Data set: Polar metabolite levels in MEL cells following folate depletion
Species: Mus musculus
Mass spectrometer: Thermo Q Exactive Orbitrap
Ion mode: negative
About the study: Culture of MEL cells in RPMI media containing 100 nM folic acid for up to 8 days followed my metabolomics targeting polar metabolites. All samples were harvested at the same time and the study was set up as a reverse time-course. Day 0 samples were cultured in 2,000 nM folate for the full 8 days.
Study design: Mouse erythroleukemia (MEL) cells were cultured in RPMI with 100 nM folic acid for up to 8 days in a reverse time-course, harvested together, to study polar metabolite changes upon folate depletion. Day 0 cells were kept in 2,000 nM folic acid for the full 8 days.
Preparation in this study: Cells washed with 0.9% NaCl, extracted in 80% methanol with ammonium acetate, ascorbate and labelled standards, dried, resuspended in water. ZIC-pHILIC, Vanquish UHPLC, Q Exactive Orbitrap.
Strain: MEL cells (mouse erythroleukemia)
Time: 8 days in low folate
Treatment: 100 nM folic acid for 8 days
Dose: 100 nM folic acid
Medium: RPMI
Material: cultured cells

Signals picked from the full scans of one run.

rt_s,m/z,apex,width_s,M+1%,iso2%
327,125.901,7.0e4,7,-,-
327,213.078,4.5e4,52,-,-
327,257.925,3.8e4,79,-,-
327,296.999,3.7e4,29,-,-
327,181.088,2.5e4,13,-,-
328,314.031,7.4e4,197,-,-
328,217.084,6.7e4,46,-,-
328,168.082,6.6e4,27,-,-
328,288.121,4.4e4,23,-,-
328,162.961,3.2e4,41,-,-
328,279.125,2.6e4,7,-,-
328,212.166,2.5e4,17,-,-
329,114.020,2.5e5,84,-,-
329,261.007,1.3e5,104,-,-
329,269.027,9.6e4,27,-,-
329,130.127,8.3e4,20,-,-
329,188.021,8.2e4,72,-,-
329,129.015,8.2e4,32,-,-
329,191.011,6.4e4,16,-,-
329,276.979,5.6e4,22,-,-
329,242.008,4.9e4,35,-,-
329,244.906,4.6e4,36,-,-
329,146.966,4.2e4,41,-,-
329,226.076,3.7e4,19,-,-
329,251.016,3.7e4,23,-,-
329,283.165,3.4e4,12,-,-
329,165.093,3.4e4,46,-,-
329,95.006,3.0e4,23,-,-
331,293.998,2.9e5,49,-,-
331,304.105,7.0e4,19,-,-
331,385.095,4.4e4,25,-,-
331,311.151,3.1e4,20,-,-
331,146.018,3.0e4,10,-,-
331,180.016,3.0e4,23,-,-
332,99.009,5.1e5,45,-,-
332,136.102,3.7e5,20,-,-
332,232.925,3.0e5,9,-,-
332,131.085,1.6e5,20,-,-
332,136.108,5.9e4,20,-,-
332,192.043,5.7e4,52,-,-
332,187.073,4.3e4,61,-,-
332,297.048,3.6e4,19,-,-
332,226.109,3.1e4,12,-,-
332,241.109,2.7e4,10,-,-
332,310.177,2.6e4,9,-,-
334,146.046,6.1e4,68,-,-
334,139.109,4.5e4,19,-,-
334,185.112,3.4e4,46,-,-
334,219.078,3.3e4,17,-,-
334,154.051,3.2e4,14,-,-
334,207.140,3.0e4,27,-,-
334,132.057,2.6e4,14,-,-
335,130.093,2.3e5,22,-,-
335,130.095,1.0e5,16,-,-
335,130.038,7.9e4,17,-,-
335,94.984,7.6e4,30,-,-
335,130.051,7.5e4,12,-,-
335,170.080,5.7e4,12,-,-
335,103.040,5.3e4,55,-,-
335,208.078,4.9e4,20,-,-
335,251.004,4.9e4,20,-,-
335,296.991,4.9e4,20,-,-
335,137.987,3.7e4,40,-,-
335,134.895,3.6e4,43,-,-
337,193.072,2.3e5,17,11,-
337,130.092,1.9e5,23,-,-
337,347.044,8.4e4,17,-,-
337,130.048,7.6e4,19,-,-
337,499.202,4.6e4,17,-,-
337,467.195,4.3e4,25,-,-
337,167.108,3.8e4,59,-,-
337,128.072,3.5e4,14,-,-
337,94.950,3.4e4,35,-,-
337,220.147,3.1e4,23,-,-
337,213.012,3.1e4,16,-,-
337,113.061,2.7e4,49,-,-
337,279.072,2.6e4,7,-,-
337,120.973,2.6e4,29,-,-
337,460.332,2.4e4,25,-,-
338,257.090,2.6e5,19,15,-
338,91.029,8.0e4,63,-,-
338,199.062,3.8e4,58,-,-
338,307.156,3.8e4,14,-,-
338,201.114,3.7e4,59,-,-
338,351.114,3.5e4,38,-,-
338,411.143,3.2e4,30,-,-
338,94.985,3.1e4,9,-,-
338,128.971,2.8e4,35,-,-
338,485.186,2.6e4,19,-,-
338,101.036,2.5e4,19,-,-
340,372.972,2.8e5,90,21,-
340,125.900,6.3e4,17,-,-
340,275.003,4.0e4,12,-,-
340,225.150,3.9e4,33,-,-
340,272.884,3.4e4,29,-,-
340,439.166,3.3e4,9,-,-
340,210.114,2.8e4,10,-,-
340,126.031,2.7e4,27,-,-
340,192.103,2.5e4,27,-,-
341,232.925,2.4e5,6,-,-
341,98.025,1.2e5,79,-,-
341,295.996,7.6e4,55,-,-
341,174.955,5.0e4,9,-,-
341,152.072,2.8e4,6,-,-
342,142.999,7.9e4,14,-,-
342,113.000,5.2e4,280,-,-
342,278.016,2.5e4,19,-,-
344,371.976,8.9e4,78,-,-
344,381.375,2.5e4,10,-,-
345,90.028,3.8e5,76,-,-
345,126.020,8.9e4,91,-,-
345,313.005,3.1e4,13,-,-
345,241.145,2.8e4,16,-,-
347,129.031,3.7e4,68,-,-
347,151.052,3.0e4,14,-,-
347,311.151,2.9e4,12,-,-
347,263.166,2.5e4,12,-,-
348,142.999,1.2e5,6,-,-
348,127.077,3.2e4,17,-,-
348,213.150,2.7e4,22,-,-
353,130.051,6.4e4,32,-,-
353,299.260,2.6e4,10,-,-
354,125.047,3.6e5,12,9,-
354,213.002,1.4e5,97,-,-
357,102.020,1.7e5,14,-,-
357,334.079,4.1e4,32,-,-
357,252.995,3.6e4,23,-,-
357,154.051,3.0e4,13,-,-
358,250.040,1.0e5,55,-,-
358,260.010,2.6e4,19,-,-
360,210.983,1.9e5,113,-,-
360,274.021,7.5e4,50,-,-
360,110.036,6.3e4,22,-,-
360,128.072,3.2e4,19,-,-
360,313.090,2.9e4,25,-,-
360,225.150,2.6e4,9,-,-
360,193.088,2.5e4,7,-,-
360,188.094,2.4e4,7,-,-
361,130.093,1.7e5,17,-,-
361,130.096,4.6e4,14,-,-
363,269.140,3.3e4,7,-,-
363,136.108,3.0e4,11,-,-
364,130.083,1.6e5,24,-,-
364,130.084,9.1e4,13,-,-
364,267.074,8.7e4,19,-,-
364,142.015,8.5e4,35,-,-
364,130.094,6.5e4,19,-,-
364,145.034,5.2e4,85,-,-
364,139.109,3.8e4,14,-,-
364,147.067,3.0e4,25,-,-
364,96.009,3.0e4,19,-,-
365,352.090,5.7e4,20,-,-
365,396.350,5.2e4,24,-,-
365,132.868,4.3e4,16,-,-
365,346.043,2.7e4,19,-,-
367,195.995,3.6e4,24,-,-
368,100.012,7.0e4,17,-,-
368,159.030,5.3e4,29,-,-
368,128.971,4.4e4,17,-,-
368,192.998,2.9e4,13,-,-
370,87.009,3.9e5,11,-,-
370,313.165,4.2e4,9,-,-
371,101.025,5.2e5,19,-,-
371,147.947,4.8e4,24,-,-
371,250.987,3.5e4,20,-,-
373,199.013,2.2e5,48,-,-
373,217.036,1.8e5,55,15,-
373,352.214,3.7e4,29,-,-
373,123.057,3.6e4,11,-,-
374,186.046,2.4e5,39,-,-
374,99.007,1.8e5,13,-,-
374,256.992,1.5e5,27,-,-
374,129.015,1.5e5,20,-,-
374,232.047,1.3e5,42,-,-
374,216.016,9.9e4,40,-,-
374,517.213,9.9e4,24,-,-
374,166.997,8.3e4,27,-,-
374,208.047,7.8e4,27,-,-
374,354.962,7.5e4,10,-,-
374,121.032,5.8e4,42,-,-
374,234.984,4.1e4,22,-,-
374,145.003,3.6e4,10,-,-
376,363.039,2.4e5,26,-,-
376,154.015,8.1e4,52,-,-
376,372.027,7.2e4,39,-,-
376,418.045,7.1e4,23,-,-
376,384.099,6.2e4,35,-,-
376,385.004,6.0e4,39,-,-
376,343.030,5.8e4,54,-,-
376,325.042,5.7e4,42,-,-
376,164.057,5.3e4,36,-,-
376,155.023,4.6e4,42,-,-
376,147.067,4.0e4,9,-,-
376,297.245,3.8e4,13,-,-
376,210.966,2.9e4,13,-,-
377,73.030,1.2e5,52,-,-
377,377.055,1.2e5,20,-,-
377,228.010,7.8e4,39,-,-
377,129.059,6.9e4,29,-,-
377,112.004,6.5e4,29,-,-
